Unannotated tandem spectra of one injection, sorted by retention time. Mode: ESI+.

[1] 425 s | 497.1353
x 104.1056 abundance 53, x 186.1113 abundance 33, x 197.0651 abundance 34, x 197.1056 abundance 83, x 211.0472 abundance 999, x 265.0951 abundance 34, x 268.0463 abundance 74, x 279.0859 abundance 66
x 281.0536 abundance 168, x 292.0797 abundance 258, x 309.0834 abundance 461, x 435.1425 abundance 276, x 436.1454 abundance 49, x 437.1222 abundance 193, x 453.1498 abundance 134, x 479.1300 abundance 49
x 482.1161 abundance 99, x 497.1398 abundance 250

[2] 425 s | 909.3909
x 197.1071 abundance 46, x 225.1025 abundance 49, x 413.1598 abundance 646, x 457.1495 abundance 147, x 458.1560 abundance 342, x 475.1606 abundance 999

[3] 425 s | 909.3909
x 189.0651 abundance 43, x 197.1071 abundance 999, x 213.0640 abundance 50, x 213.1023 abundance 311, x 225.1019 abundance 225, x 241.0966 abundance 167, x 270.0999 abundance 198, x 287.1019 abundance 61
x 395.1488 abundance 56, x 413.1595 abundance 347, x 414.1630 abundance 40, x 415.1380 abundance 139, x 439.1367 abundance 45, x 457.1481 abundance 41, x 458.1569 abundance 307, x 475.1581 abundance 44

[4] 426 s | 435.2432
x 98.9845 abundance 40, x 151.1478 abundance 52, x 155.0101 abundance 333, x 163.1491 abundance 38, x 165.1649 abundance 41, x 173.0205 abundance 130, x 245.2247 abundance 301, x 263.2362 abundance 880
x 264.2370 abundance 35, x 319.2612 abundance 37, x 337.2728 abundance 999, x 338.2748 abundance 33, x 417.2386 abundance 329

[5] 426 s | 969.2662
x 211.0483 abundance 326, x 241.0954 abundance 105, x 263.0799 abundance 41, x 367.0855 abundance 42, x 423.1409 abundance 127, x 433.1246 abundance 298, x 434.1328 abundance 235, x 435.1372 abundance 52
x 451.1373 abundance 999, x 452.1387 abundance 124, x 477.1175 abundance 55, x 478.1205 abundance 75, x 481.1155 abundance 54, x 495.1280 abundance 194, x 496.1360 abundance 90

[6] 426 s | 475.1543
x 197.1074 abundance 336, x 213.1019 abundance 93, x 225.1021 abundance 146, x 241.0963 abundance 50, x 270.0996 abundance 61, x 287.1027 abundance 41, x 395.1487 abundance 33, x 413.1604 abundance 999
x 414.1624 abundance 30, x 415.1390 abundance 41, x 439.1400 abundance 32, x 457.1491 abundance 102, x 458.1581 abundance 637, x 475.1607 abundance 233

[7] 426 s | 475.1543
x 156.0810 abundance 32, x 197.1076 abundance 999, x 213.1024 abundance 563, x 225.1016 abundance 122, x 241.0965 abundance 116, x 270.0995 abundance 249, x 287.1020 abundance 34, x 413.1593 abundance 89
x 415.1389 abundance 68, x 458.1573 abundance 81

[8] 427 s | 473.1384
x 174.0551 abundance 39, x 199.0495 abundance 101, x 238.0970 abundance 211, x 241.0963 abundance 34, x 285.0863 abundance 108, x 383.1500 abundance 62, x 411.1446 abundance 999, x 412.1509 abundance 67
x 455.1332 abundance 180, x 455.1847 abundance 90, x 456.1418 abundance 151, x 473.1448 abundance 358

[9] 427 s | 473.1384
x 174.0545 abundance 618, x 195.0913 abundance 381, x 199.0500 abundance 571, x 210.1027 abundance 290, x 211.0850 abundance 95, x 213.1020 abundance 196, x 227.1167 abundance 113, x 238.0964 abundance 999
x 257.0915 abundance 205, x 257.1266 abundance 158, x 285.0846 abundance 101, x 285.1224 abundance 261, x 369.1346 abundance 121, x 383.1488 abundance 167, x 411.1448 abundance 798, x 412.1518 abundance 322
x 455.1886 abundance 259, x 456.1421 abundance 370

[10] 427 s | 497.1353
x 211.0477 abundance 999, x 219.0879 abundance 40, x 227.0428 abundance 53, x 251.0816 abundance 46, x 268.0467 abundance 111, x 279.0848 abundance 169, x 281.0515 abundance 248, x 292.0823 abundance 321
x 309.0846 abundance 601, x 354.0807 abundance 78, x 435.1389 abundance 251, x 436.1415 abundance 87, x 437.1232 abundance 133, x 453.1495 abundance 195, x 467.1462 abundance 40, x 479.1300 abundance 159
x 482.1111 abundance 61, x 497.1414 abundance 206

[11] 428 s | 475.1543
x 197.1073 abundance 303, x 213.1020 abundance 80, x 225.1022 abundance 143, x 241.0966 abundance 41, x 270.0992 abundance 66, x 287.1016 abundance 39, x 395.1508 abundance 37, x 413.1611 abundance 999
x 415.1386 abundance 52, x 439.1400 abundance 37, x 457.1501 abundance 97, x 458.1587 abundance 550, x 475.1613 abundance 228

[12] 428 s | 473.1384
x 174.0540 abundance 66, x 185.1082 abundance 34, x 195.0901 abundance 37, x 199.0498 abundance 157, x 227.1196 abundance 67, x 238.0973 abundance 287, x 241.0961 abundance 31, x 285.0879 abundance 88
x 285.1225 abundance 74, x 383.1520 abundance 58, x 411.1444 abundance 999, x 412.1519 abundance 57, x 455.1334 abundance 212, x 455.1849 abundance 101, x 456.1414 abundance 161, x 473.1452 abundance 395

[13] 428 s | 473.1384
x 174.0544 abundance 571, x 195.0922 abundance 306, x 199.0501 abundance 508, x 210.1020 abundance 263, x 211.0854 abundance 141, x 213.1031 abundance 277, x 227.1172 abundance 326, x 238.0976 abundance 999
x 257.0922 abundance 330, x 257.1292 abundance 246, x 285.1230 abundance 353, x 319.1949 abundance 139, x 383.1502 abundance 151, x 383.1872 abundance 132, x 411.1455 abundance 815, x 412.1512 abundance 305
x 455.1862 abundance 380, x 456.1418 abundance 201

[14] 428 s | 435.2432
x 95.0851 abundance 58, x 98.9834 abundance 35, x 149.1310 abundance 40, x 155.0106 abundance 531, x 155.1409 abundance 31, x 173.0204 abundance 55, x 245.2256 abundance 321, x 263.2370 abundance 987
x 337.2737 abundance 999, x 417.2392 abundance 406

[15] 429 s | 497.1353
x 186.2232 abundance 56, x 196.0598 abundance 42, x 197.1077 abundance 198, x 211.0484 abundance 999, x 241.1002 abundance 77, x 268.0452 abundance 104, x 281.0516 abundance 176, x 287.1030 abundance 56
x 292.0814 abundance 253, x 309.0826 abundance 249, x 339.2845 abundance 48, x 368.0862 abundance 63, x 435.1446 abundance 452, x 437.1226 abundance 314, x 453.1520 abundance 264, x 467.1477 abundance 45
x 479.1304 abundance 98, x 482.1135 abundance 101

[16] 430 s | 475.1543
x 156.0806 abundance 48, x 197.1075 abundance 999, x 213.1020 abundance 490, x 225.1026 abundance 115, x 241.0975 abundance 126, x 270.0991 abundance 193, x 413.1598 abundance 83, x 415.1385 abundance 72
x 458.1574 abundance 69

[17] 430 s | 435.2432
x 95.0848 abundance 34, x 98.9825 abundance 31, x 155.0100 abundance 444, x 161.1308 abundance 42, x 163.1475 abundance 52, x 173.0206 abundance 121, x 245.2261 abundance 239, x 263.2367 abundance 999
x 264.2411 abundance 39, x 337.2726 abundance 979, x 417.2384 abundance 375

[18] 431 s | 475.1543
x 197.1073 abundance 419, x 213.0642 abundance 37, x 213.1016 abundance 120, x 225.1027 abundance 204, x 241.0955 abundance 68, x 269.0897 abundance 44, x 270.0994 abundance 68, x 287.1015 abundance 48
x 413.1599 abundance 999, x 414.1642 abundance 57, x 415.1396 abundance 33, x 439.1384 abundance 78, x 457.1484 abundance 117, x 458.1583 abundance 632

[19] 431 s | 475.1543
x 156.0804 abundance 42, x 186.2200 abundance 34, x 189.0656 abundance 42, x 197.1069 abundance 999, x 213.1020 abundance 525, x 225.1023 abundance 114, x 241.0968 abundance 97, x 270.0991 abundance 271
x 287.1019 abundance 35, x 356.1013 abundance 31, x 367.1534 abundance 34, x 385.1642 abundance 33, x 413.1588 abundance 70, x 415.1401 abundance 61, x 458.1573 abundance 86

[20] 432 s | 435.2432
x 81.0701 abundance 33, x 83.0864 abundance 31, x 98.9845 abundance 38, x 121.0995 abundance 39, x 133.1006 abundance 38, x 135.1165 abundance 44, x 151.1475 abundance 66, x 155.0108 abundance 315
x 165.1633 abundance 32, x 173.0207 abundance 108, x 186.2212 abundance 31, x 187.2228 abundance 38, x 245.2266 abundance 224, x 263.2364 abundance 842, x 337.2729 abundance 999, x 417.2391 abundance 384

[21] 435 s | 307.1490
x 175.0396 abundance 206, x 187.0392 abundance 66, x 201.0539 abundance 42, x 271.1330 abundance 142, x 289.1436 abundance 999

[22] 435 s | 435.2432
x 67.0536 abundance 39, x 80.9735 abundance 43, x 98.9855 abundance 57, x 151.1476 abundance 43, x 155.0104 abundance 332, x 163.1454 abundance 46, x 165.1631 abundance 48, x 173.0204 abundance 123
x 187.2252 abundance 38, x 245.2251 abundance 205, x 263.2363 abundance 999, x 337.2737 abundance 745, x 417.2387 abundance 249

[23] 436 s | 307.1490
x 175.0401 abundance 114, x 187.0374 abundance 69, x 271.1323 abundance 125, x 289.1433 abundance 999

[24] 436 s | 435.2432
x 81.0700 abundance 43, x 98.9822 abundance 62, x 137.1321 abundance 35, x 151.1482 abundance 44, x 155.0108 abundance 443, x 165.1645 abundance 81, x 173.0203 abundance 70, x 187.2246 abundance 42
x 245.2259 abundance 249, x 263.2365 abundance 899, x 264.2401 abundance 38, x 337.2729 abundance 999, x 338.2753 abundance 37, x 417.2400 abundance 267, x 435.2438 abundance 38

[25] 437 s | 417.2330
x 69.0684 abundance 292, x 81.0699 abundance 195, x 93.0679 abundance 206, x 98.9889 abundance 101, x 109.1024 abundance 232, x 153.1287 abundance 137, x 155.0107 abundance 804, x 165.1647 abundance 180
x 175.1452 abundance 167, x 245.2257 abundance 235, x 263.2359 abundance 999, x 279.0954 abundance 155

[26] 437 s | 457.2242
x 67.0554 abundance 160, x 95.0840 abundance 108, x 107.0844 abundance 95, x 120.9657 abundance 765, x 152.0145 abundance 99, x 189.1647 abundance 95, x 194.1019 abundance 127, x 195.0024 abundance 511
x 198.1100 abundance 135, x 213.1031 abundance 94, x 255.0734 abundance 108, x 337.2722 abundance 999, x 359.2562 abundance 196, x 375.0428 abundance 96, x 377.2682 abundance 292, x 378.0608 abundance 78
x 439.2788 abundance 187, x 441.1348 abundance 140

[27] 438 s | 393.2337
x 57.0688 abundance 44, x 69.0685 abundance 75, x 80.9734 abundance 33, x 83.0839 abundance 61, x 95.0849 abundance 59, x 97.1003 abundance 37, x 98.9851 abundance 41, x 123.1153 abundance 67
x 155.0107 abundance 999, x 239.2369 abundance 272

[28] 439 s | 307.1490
x 175.0390 abundance 114, x 187.0370 abundance 56, x 261.1488 abundance 31, x 271.1316 abundance 136, x 289.1424 abundance 999

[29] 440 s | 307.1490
x 175.0385 abundance 160, x 187.0376 abundance 85, x 189.0544 abundance 43, x 201.0534 abundance 30, x 271.1323 abundance 170, x 289.1431 abundance 999

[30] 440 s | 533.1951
x 173.0703 abundance 54, x 197.1065 abundance 305, x 200.0911 abundance 96, x 213.0999 abundance 92, x 225.1021 abundance 159, x 227.1152 abundance 50, x 241.0955 abundance 64, x 247.1093 abundance 190
x 270.0983 abundance 46, x 287.1004 abundance 81, x 291.1575 abundance 57, x 397.1661 abundance 472, x 398.1725 abundance 62, x 441.1563 abundance 48, x 471.2022 abundance 751, x 515.1899 abundance 320
x 516.1992 abundance 496, x 533.2021 abundance 999

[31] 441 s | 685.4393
x 109.0985 abundance 32, x 215.0551 abundance 21, x 267.1578 abundance 113, x 338.2428 abundance 25, x 363.1183 abundance 20, x 423.2736 abundance 33, x 441.2802 abundance 441, x 442.2767 abundance 88
x 535.3953 abundance 20, x 543.2049 abundance 45, x 581.3915 abundance 30, x 585.2389 abundance 48, x 639.4427 abundance 554, x 639.7894 abundance 18, x 685.4482 abundance 999

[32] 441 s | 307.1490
x 175.0388 abundance 150, x 187.0384 abundance 81, x 189.0551 abundance 40, x 271.1324 abundance 177, x 289.1429 abundance 999

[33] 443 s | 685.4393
x 151.1124 abundance 19, x 215.0550 abundance 17, x 244.0722 abundance 19, x 256.0791 abundance 21, x 413.0609 abundance 20, x 423.2685 abundance 165, x 433.0566 abundance 20, x 441.2814 abundance 48
x 442.2892 abundance 15, x 469.2770 abundance 165, x 639.4421 abundance 457, x 685.4495 abundance 999

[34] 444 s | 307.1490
x 175.0390 abundance 144, x 187.0390 abundance 42, x 189.0550 abundance 44, x 201.0534 abundance 33, x 261.1487 abundance 33, x 271.1329 abundance 135, x 289.1430 abundance 999

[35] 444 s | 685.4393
x 215.0548 abundance 63, x 239.1618 abundance 15, x 315.1052 abundance 50, x 405.2545 abundance 14, x 423.2744 abundance 158, x 425.2093 abundance 18, x 441.2800 abundance 65, x 452.2683 abundance 44
x 467.3405 abundance 16, x 469.2762 abundance 241, x 535.3876 abundance 17, x 580.4658 abundance 17, x 639.4403 abundance 387, x 640.1555 abundance 12, x 640.4513 abundance 31, x 681.1486 abundance 17
x 681.4644 abundance 14, x 685.4470 abundance 999

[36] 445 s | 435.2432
x 109.1043 abundance 68, x 111.0802 abundance 48, x 155.0097 abundance 310, x 165.1646 abundance 49, x 186.2191 abundance 150, x 187.2251 abundance 101, x 197.1278 abundance 58, x 201.1251 abundance 83
x 202.1312 abundance 131, x 203.1317 abundance 65, x 235.1169 abundance 68, x 245.2266 abundance 210, x 263.2374 abundance 769, x 275.8883 abundance 49, x 321.1431 abundance 69, x 337.2716 abundance 999
x 338.2746 abundance 60, x 417.2378 abundance 378

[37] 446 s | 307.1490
x 175.0387 abundance 127, x 187.0377 abundance 39, x 189.0544 abundance 47, x 191.0329 abundance 32, x 201.0541 abundance 33, x 271.1324 abundance 119, x 289.1425 abundance 999

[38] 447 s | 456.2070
x 95.0840 abundance 51, x 155.0116 abundance 31, x 176.9886 abundance 45, x 228.1474 abundance 47, x 255.0792 abundance 55, x 256.0939 abundance 999, x 350.1365 abundance 32

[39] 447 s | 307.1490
x 175.0385 abundance 150, x 187.0371 abundance 44, x 189.0553 abundance 30, x 201.0538 abundance 42, x 271.1325 abundance 128, x 289.1439 abundance 999

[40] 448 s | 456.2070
x 44.0485 abundance 67, x 60.0450 abundance 34, x 69.0686 abundance 231, x 121.0644 abundance 58, x 201.1240 abundance 93, x 242.0775 abundance 94, x 256.0941 abundance 999, x 298.1037 abundance 34
x 306.7598 abundance 50, x 337.2715 abundance 83, x 350.1415 abundance 76, x 377.2681 abundance 35, x 387.1133 abundance 104, x 411.1813 abundance 65, x 415.1646 abundance 72

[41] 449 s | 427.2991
x 43.0164 abundance 95, x 57.0703 abundance 73, x 69.0255 abundance 82, x 83.0485 abundance 88, x 99.0439 abundance 51, x 107.0844 abundance 143, x 111.0439 abundance 93, x 123.1152 abundance 181
x 129.0533 abundance 327, x 147.0653 abundance 184, x 161.1303 abundance 55, x 245.2287 abundance 187, x 249.1632 abundance 55, x 263.2357 abundance 256, x 303.1863 abundance 46, x 391.2859 abundance 65
x 393.2364 abundance 66, x 409.2940 abundance 999

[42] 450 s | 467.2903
x 55.0527 abundance 930, x 57.0761 abundance 50, x 183.1148 abundance 999, x 214.9790 abundance 91, x 226.0433 abundance 449, x 261.1178 abundance 153, x 301.1075 abundance 154, x 383.2663 abundance 419

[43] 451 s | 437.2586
x 155.0113 abundance 611, x 177.1638 abundance 41, x 247.2411 abundance 38, x 265.2527 abundance 739, x 266.2555 abundance 51, x 339.2887 abundance 999, x 340.2935 abundance 67, x 419.2556 abundance 547

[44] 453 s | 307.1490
x 175.0387 abundance 115, x 187.0383 abundance 56, x 261.1490 abundance 41, x 271.1332 abundance 177, x 289.1425 abundance 999, x 290.1497 abundance 34

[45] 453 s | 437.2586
x 83.0844 abundance 41, x 85.1015 abundance 47, x 98.9853 abundance 69, x 99.0783 abundance 32, x 121.1028 abundance 32, x 151.1466 abundance 31, x 155.0099 abundance 516, x 247.2434 abundance 71
x 265.2529 abundance 707, x 339.2885 abundance 976, x 419.2535 abundance 999, x 437.2578 abundance 43

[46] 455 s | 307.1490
x 175.0400 abundance 177, x 187.0366 abundance 34, x 189.0543 abundance 51, x 271.1329 abundance 142, x 289.1435 abundance 999

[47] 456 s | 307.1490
x 175.0374 abundance 162, x 187.0394 abundance 31, x 189.0545 abundance 51, x 271.1327 abundance 103, x 289.1431 abundance 999

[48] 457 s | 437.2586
x 57.0698 abundance 44, x 83.0840 abundance 41, x 98.9852 abundance 30, x 155.0102 abundance 505, x 166.1655 abundance 42, x 173.0195 abundance 65, x 265.2515 abundance 463, x 266.2588 abundance 60
x 339.2896 abundance 916, x 375.3029 abundance 52, x 377.7049 abundance 36, x 407.1122 abundance 40, x 419.2528 abundance 999

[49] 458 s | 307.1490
x 175.0392 abundance 134, x 187.0403 abundance 46, x 271.1328 abundance 107, x 289.1432 abundance 999

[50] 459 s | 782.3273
x 307.1528 abundance 83, x 440.1718 abundance 999, x 458.1816 abundance 277, x 764.3252 abundance 63

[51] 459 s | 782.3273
x 185.1068 abundance 69, x 213.1023 abundance 999, x 228.0759 abundance 334, x 289.1425 abundance 491, x 307.1540 abundance 260, x 440.1701 abundance 277

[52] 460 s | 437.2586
x 98.9820 abundance 42, x 155.0096 abundance 367, x 173.0206 abundance 52, x 247.2428 abundance 75, x 265.2514 abundance 793, x 266.2513 abundance 58, x 267.1130 abundance 44, x 271.1366 abundance 35
x 339.2885 abundance 814, x 419.2545 abundance 999, x 420.2640 abundance 42

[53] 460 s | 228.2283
x 67.0526 abundance 29, x 86.0964 abundance 83, x 88.0767 abundance 130, x 102.0912 abundance 125, x 109.1002 abundance 24, x 194.0552 abundance 21, x 228.2320 abundance 999

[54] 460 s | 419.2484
x 81.0698 abundance 204, x 98.9854 abundance 130, x 123.1186 abundance 49, x 155.0083 abundance 999, x 199.1517 abundance 191, x 204.1478 abundance 150, x 247.2356 abundance 120, x 265.2523 abundance 640
x 401.1438 abundance 186

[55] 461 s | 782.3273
x 307.1537 abundance 46, x 440.1721 abundance 999, x 441.1735 abundance 32, x 458.1816 abundance 307, x 764.3281 abundance 55

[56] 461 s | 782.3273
x 185.1077 abundance 135, x 213.1023 abundance 999, x 228.0767 abundance 339, x 289.1434 abundance 557, x 307.1537 abundance 352, x 440.1712 abundance 292

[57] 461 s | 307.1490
x 55.0543 abundance 43, x 175.0388 abundance 178, x 187.0395 abundance 49, x 189.0539 abundance 42, x 191.0335 abundance 36, x 271.1328 abundance 168, x 289.1428 abundance 999

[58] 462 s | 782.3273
x 307.1527 abundance 52, x 440.1720 abundance 999, x 441.1737 abundance 40, x 458.1812 abundance 293, x 764.3273 abundance 58, x 782.3387 abundance 560

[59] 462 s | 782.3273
x 185.1076 abundance 132, x 213.1021 abundance 999, x 228.0759 abundance 462, x 240.0764 abundance 36, x 289.1425 abundance 603, x 307.1530 abundance 291, x 440.1704 abundance 346

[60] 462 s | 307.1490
x 109.1011 abundance 32, x 175.0384 abundance 129, x 187.0376 abundance 88, x 189.0555 abundance 45, x 201.0540 abundance 56, x 271.1319 abundance 167, x 289.1430 abundance 999

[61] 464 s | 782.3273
x 307.1500 abundance 100, x 440.1711 abundance 999, x 441.1755 abundance 48, x 458.1829 abundance 241, x 764.3335 abundance 41, x 782.3373 abundance 367

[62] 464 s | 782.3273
x 185.1078 abundance 137, x 213.1021 abundance 999, x 214.1032 abundance 32, x 228.0759 abundance 356, x 289.1436 abundance 452, x 307.1529 abundance 316, x 440.1707 abundance 242, x 441.1744 abundance 52

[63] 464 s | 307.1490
x 175.0381 abundance 184, x 187.0373 abundance 57, x 261.1492 abundance 44, x 271.1322 abundance 116, x 289.1439 abundance 999

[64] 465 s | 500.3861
x 147.0779 abundance 10, x 193.1688 abundance 37, x 220.0969 abundance 45, x 256.0953 abundance 54, x 256.1954 abundance 26, x 267.0793 abundance 19, x 316.2262 abundance 35, x 377.0890 abundance 171
x 418.1130 abundance 133, x 419.1288 abundance 31, x 450.3365 abundance 36, x 456.2167 abundance 61, x 457.2055 abundance 29, x 480.7423 abundance 51, x 482.3868 abundance 54, x 500.3934 abundance 999

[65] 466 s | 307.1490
x 175.0390 abundance 166, x 187.0395 abundance 46, x 189.0530 abundance 42, x 271.1334 abundance 121, x 289.1428 abundance 999, x 290.1447 abundance 33

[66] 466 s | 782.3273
x 307.1550 abundance 131, x 440.1707 abundance 999, x 441.1715 abundance 60, x 458.1809 abundance 256, x 764.3154 abundance 43, x 782.3375 abundance 441

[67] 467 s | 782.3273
x 144.0837 abundance 36, x 185.1052 abundance 119, x 213.1024 abundance 999, x 228.0754 abundance 292, x 240.0786 abundance 41, x 289.1433 abundance 585, x 307.1523 abundance 267, x 422.1645 abundance 34
x 440.1700 abundance 249

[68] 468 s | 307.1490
x 81.0700 abundance 43, x 175.0385 abundance 140, x 187.0400 abundance 47, x 261.1473 abundance 33, x 271.1327 abundance 120, x 289.1430 abundance 999

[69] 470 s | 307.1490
x 175.0371 abundance 152, x 187.0371 abundance 43, x 189.0530 abundance 50, x 271.1324 abundance 139, x 289.1430 abundance 999

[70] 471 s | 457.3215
x 58.0647 abundance 22, x 120.9671 abundance 95, x 149.1306 abundance 33, x 164.0782 abundance 38, x 195.0020 abundance 39, x 213.1024 abundance 87, x 220.0969 abundance 48, x 232.0744 abundance 22
x 243.0744 abundance 84, x 261.2205 abundance 15, x 337.2740 abundance 105, x 439.7427 abundance 19, x 455.1826 abundance 34, x 457.3274 abundance 999

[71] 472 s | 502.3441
x 57.0682 abundance 18, x 217.1887 abundance 17, x 243.1763 abundance 17, x 249.1410 abundance 20, x 251.1691 abundance 7, x 372.2566 abundance 22, x 382.2182 abundance 13, x 385.9775 abundance 9
x 411.3209 abundance 24, x 427.3232 abundance 15, x 466.3239 abundance 55, x 467.3331 abundance 31, x 484.3416 abundance 126, x 485.3487 abundance 32, x 499.8042 abundance 9, x 502.3514 abundance 999

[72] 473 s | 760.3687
x 506.3549 abundance 29, x 575.5043 abundance 170, x 614.2946 abundance 9, x 633.3190 abundance 25, x 644.4294 abundance 33, x 716.3845 abundance 20, x 760.3791 abundance 999

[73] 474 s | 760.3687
x 89.0586 abundance 56, x 239.2366 abundance 40, x 350.2724 abundance 42, x 366.1758 abundance 8, x 399.1802 abundance 15, x 480.2197 abundance 25, x 500.2061 abundance 114, x 500.4924 abundance 29
x 516.3049 abundance 77, x 575.5011 abundance 233, x 576.4686 abundance 10, x 576.5042 abundance 42, x 747.1516 abundance 15, x 752.2444 abundance 27, x 755.3077 abundance 12, x 755.8683 abundance 20
x 760.3799 abundance 999

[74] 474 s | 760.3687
x 81.0698 abundance 232, x 109.1035 abundance 53, x 224.1093 abundance 38, x 256.0944 abundance 339, x 283.1632 abundance 86, x 313.2766 abundance 72, x 323.1413 abundance 118, x 335.2555 abundance 60
x 393.1982 abundance 62, x 393.2294 abundance 65, x 456.2144 abundance 191, x 500.2003 abundance 999, x 501.2117 abundance 70, x 575.4982 abundance 91

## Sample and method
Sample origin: Penicillium atrosanguineum
Instrument: 6545 Q-TOF LC/MS
Preparation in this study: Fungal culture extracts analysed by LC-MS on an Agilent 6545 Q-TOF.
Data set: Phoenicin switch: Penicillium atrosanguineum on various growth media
